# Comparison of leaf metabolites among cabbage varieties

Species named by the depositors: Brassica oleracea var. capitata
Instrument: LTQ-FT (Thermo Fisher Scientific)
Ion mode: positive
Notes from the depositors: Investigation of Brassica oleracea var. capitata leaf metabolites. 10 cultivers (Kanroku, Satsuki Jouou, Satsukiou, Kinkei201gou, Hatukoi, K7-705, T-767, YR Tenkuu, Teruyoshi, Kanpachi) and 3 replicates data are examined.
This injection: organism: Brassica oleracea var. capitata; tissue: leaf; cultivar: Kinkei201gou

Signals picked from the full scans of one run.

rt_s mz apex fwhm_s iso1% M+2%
2989 1335.058 1.2e4 25 - -
2989 586.476 1.1e4 28 - -
2989 1083.659 1.0e4 16 - -
2991 1125.538 1.8e4 32 - -
2991 726.327 9.6e3 77 - -
2993 308.000 3.8e4 77 - -
2994 376.021 2.1e4 7 - -
2994 769.471 1.1e4 18 - -
2994 1123.797 7.3e3 25 - -
2996 770.490 3.4e4 49 - -
2996 380.026 2.2e4 26 - -
2996 786.464 1.3e4 41 - -
2996 1083.622 8.8e3 11 - -
2996 872.534 8.6e3 27 - -
2998 1185.170 1.2e4 50 - -
2998 223.527 1.2e4 13 - -
2998 703.213 1.0e4 31 - -
2998 850.251 9.6e3 23 - -
3002 615.405 2.0e4 20 - -
3004 376.022 2.1e4 15 - -
3004 541.281 2.0e4 36 - -
3004 463.131 1.5e4 64 - -
3004 1320.772 1.3e4 20 - -
3004 717.527 1.2e4 19 - -
3004 871.551 9.7e3 15 - -
3006 382.029 3.6e4 71 - -
3006 308.000 3.5e4 13 - -
3006 1124.722 3.3e4 109 - -
3007 309.997 2.8e4 10 - -
3007 1060.510 1.4e4 12 - -
3007 574.491 1.2e4 10 - -
3007 1138.847 1.0e4 21 - -
3007 725.496 7.5e3 42 - -
3007 810.938 7.2e3 24 - -
3009 1125.613 1.3e4 45 - -
3009 359.743 1.1e4 8 - -
3009 556.173 9.4e3 58 - -
3009 818.914 8.8e3 11 - -
3011 1084.691 3.5e4 223 - -
3011 497.111 1.2e4 15 - -
